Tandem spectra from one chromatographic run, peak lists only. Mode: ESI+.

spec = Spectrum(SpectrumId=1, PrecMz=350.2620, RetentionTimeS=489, mass=np.array([95.0825,112.1143,121.1002,123.0815,130.9990,150.9221,160.1317,169.0986,173.0971,256.0700,260.1499,271.1127,293.1751,303.6709,307.7142,309.1647,313.2161,317.2798,320.2075,347.2589,348.2452]), RelativeIntensity=np.array([85,83,85,93,98,98,69,61,75,59,97,71,63,85,69,61,68,63,69,66,100]))

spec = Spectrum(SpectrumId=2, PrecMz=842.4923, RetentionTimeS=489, mass=np.array([298.2148,304.2015,339.2310,345.2437,462.2588,614.3796,615.3903,661.3715,709.4495,718.3979,723.4604,724.4641,741.4759,780.5151,781.5192,798.4905,799.5198,821.5390,822.5430,824.4858,824.5284,840.5688]), RelativeIntensity=np.array([25,29,34,30,29,29,29,36,34,29,99,47,36,37,42,44,35,38,100,25,26,26]))

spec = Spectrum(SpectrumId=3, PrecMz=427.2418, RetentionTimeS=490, mass=np.array([117.0759,155.0030,155.1244,159.1157,165.1620,195.1169,252.1550,282.1879,288.9240,298.1505,301.1407,307.1277,311.2887,329.7358,345.2367,349.2670,372.2947,384.1903,387.1815,391.2804,402.2853,423.4982]), RelativeIntensity=np.array([39,42,35,41,35,36,34,45,38,38,52,42,44,48,35,99,41,52,42,100,34,48]))

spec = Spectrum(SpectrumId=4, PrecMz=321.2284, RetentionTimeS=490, mass=np.array([98.1044,117.0736,121.1022,126.1025,133.0661,135.0801,139.1138,147.1201,160.1291,173.1310,181.0574,199.1306,213.1253,214.1376,217.1461,218.9021,249.2248,277.2160,304.7641,317.2050,319.1926,319.2216]), RelativeIntensity=np.array([10,9,10,9,10,10,13,10,10,16,10,13,9,10,24,9,9,100,11,11,11,32]))

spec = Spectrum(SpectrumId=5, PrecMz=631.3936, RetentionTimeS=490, mass=np.array([136.1068,141.0878,156.9816,189.1584,207.0304,281.1091,305.1710,321.0554,329.2409,348.9927,349.1786,349.2791,362.9314,369.2281,425.2365,469.3897,477.2525,503.3159,571.0560,573.3316,594.4034,614.4240]), RelativeIntensity=np.array([57,52,68,64,54,80,52,62,55,59,67,100,71,55,87,57,57,68,64,61,65,58]))

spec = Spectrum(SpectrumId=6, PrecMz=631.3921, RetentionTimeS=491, mass=np.array([158.9628,203.0542,234.1101,251.0662,278.0347,279.2439,280.0427,288.9176,291.2292,311.1872,349.2769,350.1690,357.9091,415.0754,426.3088,534.2643,610.3763,613.4107,615.4512,627.8829,628.3136,629.3315]), RelativeIntensity=np.array([33,100,38,38,38,35,32,34,39,39,33,36,32,38,44,38,37,81,34,43,35,55]))

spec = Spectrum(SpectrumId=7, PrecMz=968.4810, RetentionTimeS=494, mass=np.array([150.0725,213.1691,226.9525,235.1282,317.1628,369.2361,436.9222,508.6033,603.0184,631.3996,637.4020,657.3116,672.3394,673.3500,744.3602,768.4429,774.3573,783.9511,853.4543,854.5013,855.4780,922.4952]), RelativeIntensity=np.array([45,44,100,42,42,42,42,43,44,42,52,46,43,47,43,44,46,43,96,48,67,46]))

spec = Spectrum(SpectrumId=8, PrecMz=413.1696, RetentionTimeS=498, mass=np.array([121.1002,123.1169,141.0691,150.1311,177.1583,187.1494,189.1641,239.1830,240.1505,241.1971,247.0930,273.0270,291.0290,291.0527,292.0416,301.2195,367.1613,369.1619,371.2429,398.3954,410.2282,411.3700]), RelativeIntensity=np.array([13,15,13,28,26,13,14,13,16,13,16,100,15,13,18,13,22,13,13,14,16,27]))

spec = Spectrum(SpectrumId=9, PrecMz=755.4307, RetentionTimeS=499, mass=np.array([110.0399,155.1147,184.0725,193.1290,251.1692,261.1943,263.1642,264.1635,273.0293,291.1968,301.1101,302.0709,365.2666,366.2728,367.2841,369.2230,407.2739,413.1846,413.2697,414.1848,414.2406,710.3728]), RelativeIntensity=np.array([6,6,10,6,5,5,18,8,19,5,6,6,100,21,6,5,6,29,9,7,5,7]))

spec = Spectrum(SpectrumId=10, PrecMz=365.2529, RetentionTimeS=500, mass=np.array([149.0931,179.1040,193.1218,194.1277,222.1594,235.1301,251.1617,262.1552,263.1624,264.1660,291.1916,307.2633,347.2552,348.2577]), RelativeIntensity=np.array([8,3,4,2,10,4,3,2,100,18,6,5,14,4]))

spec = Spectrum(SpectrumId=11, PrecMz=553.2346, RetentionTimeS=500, mass=np.array([129.9827,181.1218,195.0948,201.1313,237.1313,257.0391,291.1884,296.1918,301.1790,320.1114,325.2666,375.2645,401.2684,414.1554,419.1887,420.2121,431.2870,445.3657,504.2742,515.3262,550.3691,551.3491]), RelativeIntensity=np.array([34,30,29,38,34,29,29,37,31,29,32,28,40,33,36,34,29,31,44,34,31,100]))

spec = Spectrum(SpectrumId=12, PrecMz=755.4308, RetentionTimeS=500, mass=np.array([151.0885,185.0777,223.1362,237.1466,261.1556,263.1606,264.1634,273.0300,347.2506,349.2719,356.9195,365.1251,365.2675,366.2680,399.1582,413.1846,413.2671,414.1914,429.2600,430.1841,711.3856,712.3911]), RelativeIntensity=np.array([7,6,7,7,7,28,11,10,10,8,7,7,100,18,7,21,12,9,8,9,14,9]))

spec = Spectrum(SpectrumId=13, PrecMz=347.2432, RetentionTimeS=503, mass=np.array([105.0721,143.0783,239.2357,283.8891,301.2179,303.2278,336.2586,345.1475,345.1980,345.2422]), RelativeIntensity=np.array([2,2,3,2,3,6,2,3,3,100]))

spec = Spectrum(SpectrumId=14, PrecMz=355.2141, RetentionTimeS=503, mass=np.array([131.0013,137.1305,140.1510,227.1317,229.0764,239.1030,241.0734,251.1702,265.1880,272.1033,282.1931,286.1705,291.1918,307.1908,307.2396,319.3072,321.1234,323.2605,325.2124,333.3091,341.2769,350.3365]), RelativeIntensity=np.array([53,68,57,55,59,55,54,53,72,53,62,70,100,59,64,55,66,57,89,50,65,64]))

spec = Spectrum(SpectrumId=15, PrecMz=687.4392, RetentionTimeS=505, mass=np.array([129.9896,182.7971,200.9819,201.1512,235.1283,345.2384,346.2427,347.2562,348.2517,349.2624,355.2285,356.2304,357.2249,359.2526,365.2664,367.1894,391.3009,416.1913,428.1395,567.2585,627.9263,684.4310]), RelativeIntensity=np.array([3,3,3,3,6,25,8,42,11,4,100,27,10,3,6,3,3,3,3,3,3,4]))

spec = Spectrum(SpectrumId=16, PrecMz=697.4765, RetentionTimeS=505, mass=np.array([84.1161,153.0963,179.1107,223.1320,235.1309,236.1344,245.0855,259.2296,311.2611,327.1971,339.2360,347.2509,355.2281,356.2325,357.2321,365.2674,365.3193,366.2686,367.2786,368.2771,371.1662,543.3466]), RelativeIntensity=np.array([3,3,3,3,59,14,3,3,3,3,3,5,83,25,6,100,3,22,12,4,3,3]))

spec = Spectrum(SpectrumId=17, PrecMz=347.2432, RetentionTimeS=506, mass=np.array([193.0957,239.2359,345.2405]), RelativeIntensity=np.array([2,10,100]))

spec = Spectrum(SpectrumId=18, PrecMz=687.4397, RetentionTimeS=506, mass=np.array([235.1300,290.1197,325.2773,345.2404,346.2429,347.1292,347.2556,348.2597,349.2621,355.2273,356.2304,357.2139,365.2679,470.2313,651.4264,684.4483]), RelativeIntensity=np.array([5,2,2,25,6,2,100,20,9,47,10,2,7,2,2,2]))

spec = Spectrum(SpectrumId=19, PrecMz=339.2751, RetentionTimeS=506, mass=np.array([133.0694,136.1279,139.0764,141.0998,143.0854,175.1429,185.1184,189.1257,204.1200,207.1709,211.0677,253.2214,265.1411,265.9437,275.2706,279.2344,300.1748,313.1035,325.1976,326.2400,327.2041,337.2410]), RelativeIntensity=np.array([49,34,40,47,44,37,44,37,36,42,40,33,36,31,32,100,50,35,32,41,33,36]))

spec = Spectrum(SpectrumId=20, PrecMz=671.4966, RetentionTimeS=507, mass=np.array([283.2636,340.2972,345.2379,346.2413,347.2553,348.2574,349.2675,355.2258,356.2291,357.2269]), RelativeIntensity=np.array([3,3,6,3,100,30,3,11,3,2]))

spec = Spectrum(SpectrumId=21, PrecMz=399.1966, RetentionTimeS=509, mass=np.array([110.0751,140.0706,147.1318,156.1421,225.1499,271.1494,271.2137,299.2247,317.2258,321.2566,343.2532,353.0527,355.2512,357.2082,371.2533,373.2641,379.2552,381.2320,381.3245,396.2322,397.2290,397.3019]), RelativeIntensity=np.array([55,47,50,50,48,54,47,61,60,52,54,52,74,49,48,100,79,56,51,48,50,65]))

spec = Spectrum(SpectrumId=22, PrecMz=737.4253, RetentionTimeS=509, mass=np.array([123.1143,155.1390,183.8582,198.9044,229.0276,294.9525,324.2221,339.2844,347.2548,347.3026,348.2586,354.1305,383.2319,410.2310,413.1992,417.1732,418.8618,419.0940,468.9062,653.2750,719.3826,737.4283]), RelativeIntensity=np.array([9,9,11,12,10,9,9,23,100,10,41,12,10,9,10,16,9,9,9,10,9,12]))

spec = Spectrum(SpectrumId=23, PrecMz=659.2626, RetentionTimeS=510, mass=np.array([131.0855,140.0803,149.0283,155.0848,193.0901,229.9476,230.1317,263.1375,310.8079,321.2374,339.2871,347.2544,348.2623,355.2068,386.2267,388.2122,418.2681,456.8626,494.7666,498.1634,577.3990,584.8303]), RelativeIntensity=np.array([11,8,12,9,8,8,11,8,9,9,27,100,13,8,9,11,9,9,8,9,8,8]))

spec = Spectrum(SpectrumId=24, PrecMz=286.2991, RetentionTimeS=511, mass=np.array([109.1021,111.1194,120.0858,125.1276,127.0764,129.0515,153.1376,157.0312,167.0856,173.1351,184.0769,191.1890,201.1618,207.1217,213.1308,233.0418,233.8963,239.0771,250.1833,268.3016,284.2927,284.3344]), RelativeIntensity=np.array([32,31,29,31,29,29,34,35,32,32,29,39,39,43,31,31,29,36,37,38,63,100]))

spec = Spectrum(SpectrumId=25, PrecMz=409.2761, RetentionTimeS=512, mass=np.array([151.0734,222.1575,223.1639,236.2091,239.1577,263.1612,264.1636,273.0269,278.1833,279.2465,284.1902,291.1898,294.8806,323.1479,347.2596,348.2567,349.2789,353.3145,365.2767,376.2704,407.1948,407.2482]), RelativeIntensity=np.array([6,17,6,6,5,100,28,7,7,5,8,19,5,5,15,8,7,6,5,5,8,8]))

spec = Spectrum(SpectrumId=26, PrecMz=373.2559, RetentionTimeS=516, mass=np.array([104.9926,191.1434,217.1100,255.2629,267.1070,274.2612,278.2272,281.0461,282.2986,289.2221,294.2257,298.1784,309.0424,312.2977,313.2550,314.1433,316.1076,323.2276,333.2002,353.1884,355.2518,371.2565]), RelativeIntensity=np.array([30,31,35,29,27,29,36,28,34,26,28,26,27,24,29,24,32,37,26,25,25,100]))

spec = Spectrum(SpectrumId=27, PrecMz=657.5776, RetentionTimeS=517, mass=np.array([115.0775,139.1130,149.1344,153.1267,157.1228,167.1463,171.1368,181.1564,185.1525,195.1739,199.1709,209.1898,213.1866,223.2056,227.2004,241.2170,255.2302,275.2753,293.2848,294.2903,311.2950,312.2992]), RelativeIntensity=np.array([7,9,7,8,8,7,6,7,7,6,10,8,10,10,8,8,8,6,21,6,100,28]))

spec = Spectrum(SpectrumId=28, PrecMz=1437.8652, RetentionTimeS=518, mass=np.array([223.1753,225.1837,296.2300,304.1676,307.2297,329.2563,330.3369,366.9763,379.2777,427.2756,444.3423,586.3922,628.2712,688.1532,723.5499,762.4094,794.7495,1065.9371,1107.7788,1113.4927,1434.9755,1435.4203]), RelativeIntensity=np.array([81,98,69,75,100,94,69,87,92,87,75,75,71,85,85,71,71,75,94,73,85,79]))

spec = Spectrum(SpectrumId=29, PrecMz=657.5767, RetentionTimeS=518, mass=np.array([109.1067,149.0943,163.1518,181.1590,185.1546,191.1825,195.1768,199.1666,209.1920,213.1912,227.2022,237.2194,241.2229,255.2327,275.2720,293.2851,311.2953,311.3447,312.2997,329.2382,347.2527,368.2393]), RelativeIntensity=np.array([6,6,14,7,11,8,9,12,10,6,10,6,5,10,7,30,100,6,35,6,8,6]))

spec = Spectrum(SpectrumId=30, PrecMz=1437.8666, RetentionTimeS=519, mass=np.array([123.0772,158.0284,181.1461,231.1628,267.2405,391.3248,409.2818,460.3582,495.3329,559.3989,573.3375,591.5211,606.2243,664.6136,710.4932,992.6045,1007.6720,1153.6982,1182.5686,1215.0370,1415.9688,1420.8962]), RelativeIntensity=np.array([73,73,67,67,83,74,62,67,100,70,67,61,61,61,73,61,61,73,65,64,88,73]))

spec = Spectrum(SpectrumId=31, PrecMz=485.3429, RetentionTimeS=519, mass=np.array([116.0575,116.9555,163.0793,179.1800,193.1209,233.1824,241.1942,245.2197,262.1764,275.2775,310.2999,325.2418,329.1477,351.2837,359.0060,369.2349,397.3080,402.2941,407.2149,409.3019,449.1711,483.3325]), RelativeIntensity=np.array([66,66,64,69,87,73,63,63,63,70,77,60,60,66,76,73,67,67,81,100,67,91]))

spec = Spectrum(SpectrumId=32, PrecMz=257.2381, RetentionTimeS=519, mass=np.array([97.0658,97.0998,101.0617,103.0739,104.0831,107.0851,117.0932,135.1152,139.1121,144.9653,149.1306,173.1548,191.1697,197.1017,197.9212,199.1438,213.0125,217.0280,219.0911,219.2099,224.1902,234.1286]), RelativeIntensity=np.array([52,39,47,100,43,46,43,39,49,43,41,41,44,45,43,48,51,43,50,100,41,48]))

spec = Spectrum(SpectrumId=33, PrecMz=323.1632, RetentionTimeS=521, mass=np.array([121.0981,136.0769,141.0692,151.1081,163.1479,165.0881,169.1583,173.0972,187.1141,193.1623,195.0588,217.1452,222.9908,277.2489,279.2440,287.1984,300.6890,304.2992,305.2338,308.2733,321.1668,321.2422]), RelativeIntensity=np.array([59,55,52,84,62,78,53,70,63,56,56,53,59,63,53,67,55,59,58,53,58,100]))

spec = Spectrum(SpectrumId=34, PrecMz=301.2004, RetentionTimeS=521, mass=np.array([105.0681,107.0891,109.0995,111.1205,123.1147,139.1438,151.1482,160.1167,165.1623,178.1691,181.1273,222.2291,239.2391,240.2416,243.1204,257.2486,258.2180,258.2523,259.2531,260.2496,275.2605,276.2631]), RelativeIntensity=np.array([6,7,7,5,14,8,6,6,5,6,5,7,12,23,6,55,7,100,12,6,14,20]))

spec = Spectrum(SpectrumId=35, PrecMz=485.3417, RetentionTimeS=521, mass=np.array([132.0856,175.1404,183.1363,190.8293,200.9819,203.9951,210.1090,214.0885,215.1585,240.1197,245.1043,245.2414,255.1571,324.3593,357.3043,359.2472,381.2985,387.2096,397.1610,409.3236,410.1759,482.3319]), RelativeIntensity=np.array([64,77,53,54,43,55,47,45,64,46,52,49,49,43,48,47,62,43,43,100,47,44]))

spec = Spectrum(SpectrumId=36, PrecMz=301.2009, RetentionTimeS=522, mass=np.array([95.0828,106.0637,112.1204,117.0994,121.1000,123.1118,150.1406,207.2107,219.1730,221.2255,223.2388,238.2355,239.2344,240.2384,257.2464,258.2513,259.2546,260.2570,275.2557,276.2629,293.2871,299.1821]), RelativeIntensity=np.array([6,5,6,5,6,6,6,6,5,6,6,5,8,26,52,100,24,8,5,25,5,5]))

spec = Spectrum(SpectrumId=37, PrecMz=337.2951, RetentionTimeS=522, mass=np.array([127.1506,149.1400,185.1885,257.2448,258.2560,263.1595,276.2196,276.9733,285.2200,287.8727,294.2324,294.7272,295.1911,303.2267,313.2057,321.2050,321.3209,331.2128,332.2231,335.1918,335.2555,335.2851]), RelativeIntensity=np.array([32,31,34,56,53,42,34,34,100,32,57,33,67,39,96,33,49,72,39,59,51,41]))

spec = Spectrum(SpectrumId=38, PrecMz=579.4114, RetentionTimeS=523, mass=np.array([177.1130,252.2339,265.0613,282.2029,301.2112,302.2113,303.2160,314.2592,315.2372,320.2332,331.2118,361.2446,418.2515,456.3392,491.3062,508.3691,509.2295,544.3226,576.3039,576.3866,576.4813,577.4009]), RelativeIntensity=np.array([6,6,6,6,100,33,11,6,6,6,6,7,6,6,6,8,7,10,6,12,6,15]))

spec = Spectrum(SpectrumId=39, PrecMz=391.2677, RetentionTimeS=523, mass=np.array([149.0251,175.1086,209.0797,235.1246,251.0442,262.1902,263.1627,263.1933,264.1664,303.1910,304.1961,324.2580,331.1785,349.3269,351.2809,353.2397,354.2392,372.2029,373.2717,389.1842,389.2430,389.3029]), RelativeIntensity=np.array([15,18,12,12,14,80,100,17,29,76,27,12,30,16,20,14,12,17,28,20,14,15]))

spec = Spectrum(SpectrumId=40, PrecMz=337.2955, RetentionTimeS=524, mass=np.array([95.0493,133.0797,149.1357,166.8516,167.1462,205.1416,253.2936,257.2444,276.2244,285.3557,294.2285,295.1924,297.2346,303.2344,303.3091,306.2490,313.2084,321.3183,331.2123,332.2184,335.2197,335.2517]), RelativeIntensity=np.array([31,29,31,29,37,30,36,66,41,31,61,100,30,48,48,35,57,52,40,39,98,39]))

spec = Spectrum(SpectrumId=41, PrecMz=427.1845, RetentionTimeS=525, mass=np.array([174.0225,204.1141,234.0671,273.0280,285.7326,294.2339,295.1969,315.2196,331.2246,345.2397,346.2433,347.2480,372.2965,385.1829,388.2473,404.4676,424.2147,424.2727,425.2342,425.2744,425.3138,425.3312]), RelativeIntensity=np.array([30,32,32,73,30,49,38,37,33,100,49,32,47,31,31,30,30,34,39,32,39,58]))

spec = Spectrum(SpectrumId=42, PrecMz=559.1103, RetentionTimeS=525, mass=np.array([78.1122,145.0105,177.0759,226.0589,258.2751,279.2369,301.2110,302.2196,303.2120,305.1776,331.2445,341.2487,372.1017,386.2500,389.2715,400.2003,451.3999,513.3623,521.3746,531.3741,557.3878,557.4271]), RelativeIntensity=np.array([7,10,7,9,7,7,100,17,19,8,7,8,7,7,7,7,8,7,7,7,9,10]))

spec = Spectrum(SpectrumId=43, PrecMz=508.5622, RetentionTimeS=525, mass=np.array([135.1149,155.1442,166.0956,181.0854,185.0748,198.0747,235.1254,271.3156,319.2294,320.2340,337.2383,347.7891,355.8108,366.2893,425.3103,437.3294,445.3862,458.2800,465.1221,465.3453,467.3739,471.3665]), RelativeIntensity=np.array([33,35,51,27,31,27,100,33,63,31,43,27,32,35,30,61,27,33,37,53,29,32]))

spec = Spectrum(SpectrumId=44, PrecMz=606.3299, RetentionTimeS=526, mass=np.array([179.0576,458.2782,459.2884,460.2754,460.4041,461.2618,461.2864,462.2395,464.2357,502.2686,503.2727,504.2648,505.2652,516.2799,517.2882,518.2957,519.2916,520.2982,525.2514,534.3095,588.5153,603.4308]), RelativeIntensity=np.array([9,52,12,25,9,12,11,39,12,100,42,45,12,29,26,47,31,14,11,9,10,12]))

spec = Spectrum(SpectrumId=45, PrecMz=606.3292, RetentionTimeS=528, mass=np.array([266.1543,292.2281,367.1916,454.8312,458.2779,459.2809,460.2777,462.2332,464.2345,502.2711,503.2724,504.2670,505.2711,516.2855,517.2880,518.2996,519.2935,520.3008,524.2391,549.2697,589.5909,604.4480]), RelativeIntensity=np.array([7,7,6,6,46,10,16,31,10,100,26,34,12,8,23,40,10,12,7,6,12,6]))

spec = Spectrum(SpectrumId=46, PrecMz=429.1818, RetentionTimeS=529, mass=np.array([125.0808,226.9495,263.2354,273.0282,299.2586,300.2596,310.2844,317.2080,321.2408,322.2439,327.2881,328.2909,333.2773,345.2397,347.2510,349.1549,349.2712,350.2721,351.2842,427.1901,427.2223,427.2974]), RelativeIntensity=np.array([3,6,4,5,3,3,3,4,27,3,9,3,2,13,4,3,100,21,5,3,3,2]))

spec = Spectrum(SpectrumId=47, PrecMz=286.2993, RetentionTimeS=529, mass=np.array([141.9541,142.0110,144.1034,164.1504,175.9942,220.9352,229.2112,241.2675,257.1852,266.2449,284.1600,284.2946]), RelativeIntensity=np.array([7,7,9,8,6,7,6,6,7,7,7,100]))

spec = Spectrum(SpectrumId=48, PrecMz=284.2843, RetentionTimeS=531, mass=np.array([102.0904,107.8647,109.1042,117.0929,135.1148,156.1435,158.9625,177.1621,181.1750,185.1532,191.1836,195.1695,199.1685,207.1763,210.1341,220.9414,226.0229,230.1496,246.2266,247.2422,250.1646,273.2300]), RelativeIntensity=np.array([53,54,52,57,70,54,68,100,50,60,50,72,53,52,55,62,50,51,67,72,54,57]))

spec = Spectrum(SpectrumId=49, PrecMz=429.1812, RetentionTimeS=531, mass=np.array([55.0530,137.9098,158.9625,161.1379,165.1158,184.8961,223.1002,224.0763,226.9545,281.2290,321.2415,327.2939,349.2710,350.2755,351.1783,351.2890,355.0227,366.3005,367.2298,369.1398,427.2321,427.3506]), RelativeIntensity=np.array([6,5,5,5,6,5,5,5,17,6,13,5,100,8,6,6,5,5,5,5,6,5]))

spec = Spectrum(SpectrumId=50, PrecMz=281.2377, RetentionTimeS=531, mass=np.array([116.1129,135.1171,145.1135,149.0938,151.1102,153.1304,153.1622,165.1648,167.1441,168.1447,172.1685,177.1658,191.1736,207.1734,223.2102,228.2454,235.1033,246.2297,265.2480,279.1945,279.2300,279.2700]), RelativeIntensity=np.array([65,60,53,55,51,54,52,79,62,52,55,94,51,55,57,55,59,56,100,52,53,58]))

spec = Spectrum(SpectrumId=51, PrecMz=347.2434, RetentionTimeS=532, mass=np.array([163.0790,170.1041,173.1284,193.1149,225.0367,235.8212,248.9763,302.9670,306.2386,330.1298,343.0289,345.0822,345.1524,345.1878,345.2640]), RelativeIntensity=np.array([63,56,59,73,100,55,58,55,59,59,56,58,61,59,69]))

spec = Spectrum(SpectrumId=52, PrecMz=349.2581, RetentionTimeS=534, mass=np.array([95.0823,157.1011,160.1327,177.0891,180.9983,188.1195,199.1011,207.1734,227.1732,259.2546,266.0958,273.0622,279.1569,281.2590,301.2199,303.2266,305.2481,306.2803,313.3213,346.8653,347.1452,347.2550]), RelativeIntensity=np.array([3,3,3,3,3,3,3,6,3,4,3,3,3,3,3,3,6,3,3,3,4,100]))

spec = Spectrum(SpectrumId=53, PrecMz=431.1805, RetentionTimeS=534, mass=np.array([105.0678,121.1065,123.1166,141.0688,149.0208,156.8667,168.0673,191.1451,207.0331,226.9498,263.2385,281.2417,321.2385,322.2456,327.2886,349.2711,350.2741,351.2786,363.1193,394.3016,429.1881,429.3246]), RelativeIntensity=np.array([6,5,4,4,5,4,4,4,4,6,4,9,13,7,28,100,23,7,4,4,9,4]))

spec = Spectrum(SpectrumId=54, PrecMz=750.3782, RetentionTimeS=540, mass=np.array([183.1735,226.9480,251.0183,253.0435,269.9567,305.1547,331.2043,349.2711,361.2837,390.2691,424.9119,513.2491,550.3541,636.4162,695.3584,709.3813,709.5423,710.3834,711.3756,712.3890,713.3732,746.4522]), RelativeIntensity=np.array([8,10,9,8,9,10,11,18,8,9,9,10,8,9,8,100,9,40,39,22,13,8]))

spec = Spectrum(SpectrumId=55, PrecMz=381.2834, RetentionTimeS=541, mass=np.array([109.1018,127.1171,145.0802,149.1329,163.1478,182.0793,221.2199,239.2438,253.1992,260.2398,263.2083,269.1241,271.2126,301.2136,303.1925,306.2867,324.3269,331.1579,333.8616,379.2041,379.2605,379.3177]), RelativeIntensity=np.array([100,25,24,26,34,26,25,31,24,25,27,29,24,28,25,29,32,25,26,33,58,44]))

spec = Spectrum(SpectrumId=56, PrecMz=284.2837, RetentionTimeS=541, mass=np.array([112.0700,116.1153,157.0989,159.1234,167.0860,181.1647,201.0805,205.1934,247.2462,248.2517,259.0404,260.0825,282.2249]), RelativeIntensity=np.array([44,71,57,51,51,100,48,49,47,50,38,57,40]))

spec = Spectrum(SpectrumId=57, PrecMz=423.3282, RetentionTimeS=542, mass=np.array([176.1557,189.1832,216.9193,219.1733,222.1485,235.1324,237.1466,269.2383,288.9258,291.2372,292.9604,301.2480,315.2588,319.2182,320.7241,345.2752,383.1276,383.3302,385.3090,408.3789,420.3167,421.3202]), RelativeIntensity=np.array([35,32,35,38,32,100,36,37,44,30,32,34,32,42,37,45,37,58,50,34,39,53]))

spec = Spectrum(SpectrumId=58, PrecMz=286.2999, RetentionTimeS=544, mass=np.array([108.9962,114.1356,123.1123,150.1382,153.0197,157.0962,185.1290,188.9640,192.1867,198.9749,199.1742,217.0891,218.9227,220.9297,223.1776,226.1397,238.9365,262.1646,268.3049,276.1857,284.1269,284.2943]), RelativeIntensity=np.array([5,5,5,5,6,6,4,5,4,4,6,5,6,6,5,5,5,5,5,5,6,100]))

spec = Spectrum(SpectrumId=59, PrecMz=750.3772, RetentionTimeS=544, mass=np.array([252.1644,327.1569,340.2993,349.2827,353.3449,395.1837,403.1878,414.2278,418.3534,420.3177,423.3372,466.5331,483.2799,487.2519,665.1509,681.0745,709.3792,710.3856,711.3806,747.3539,747.4628,747.5055]), RelativeIntensity=np.array([10,10,12,13,11,12,11,9,11,10,18,14,10,12,10,10,100,57,78,9,17,11]))

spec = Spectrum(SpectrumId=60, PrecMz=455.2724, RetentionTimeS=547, mass=np.array([128.1447,217.1658,287.2625,292.0757,301.2449,315.1531,318.1385,329.2523,344.0365,356.2058,361.3325,371.2581,372.2616,375.2880,397.2920,413.2976,416.8098,417.3006,419.3099,453.2370,453.2945,453.3681]), RelativeIntensity=np.array([55,54,45,44,43,56,43,45,56,45,67,71,63,71,45,46,100,47,67,47,44,49]))

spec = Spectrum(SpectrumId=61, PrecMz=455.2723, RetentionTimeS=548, mass=np.array([109.1029,111.1217,149.0963,188.1060,235.1493,343.2253,361.2413,371.2559,372.2658,375.2853,376.3097,379.2511,380.2579,385.2392,395.2800,398.3115,416.3022,416.8022,419.3143,453.1790,453.2278,453.2914]), RelativeIntensity=np.array([25,28,25,24,24,47,30,100,37,35,30,26,25,33,26,28,63,26,68,54,31,33]))

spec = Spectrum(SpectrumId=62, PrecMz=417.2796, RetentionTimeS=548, mass=np.array([97.9861,127.1484,129.0592,143.0901,149.1376,153.0542,207.1066,208.0597,246.1706,281.9038,301.2105,302.1570,305.1777,316.2724,347.1734,349.2270,349.2720,376.2805,383.3260,384.1916,415.1856,415.2961]), RelativeIntensity=np.array([33,33,37,31,36,35,31,29,31,35,100,45,35,37,31,35,47,45,34,33,33,66]))

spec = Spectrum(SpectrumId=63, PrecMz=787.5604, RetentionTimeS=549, mass=np.array([147.0572,165.1262,189.0927,203.1713,221.1369,235.1768,243.9462,313.2722,349.2593,357.2502,361.2665,370.2384,411.1664,415.7888,419.2943,429.2267,455.2911,460.2292,643.4401,650.4255,743.4994,785.5698]), RelativeIntensity=np.array([81,84,70,80,83,100,81,78,92,86,73,78,84,92,72,84,100,86,80,78,95,84]))

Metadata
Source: Cyanobacteria
MS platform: maXis
Preparation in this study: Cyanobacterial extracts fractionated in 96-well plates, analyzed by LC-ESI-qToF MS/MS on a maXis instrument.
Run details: method: LC-ESI-qToF MS/MS, maXis
Dataset: Cyanobacteria
Repository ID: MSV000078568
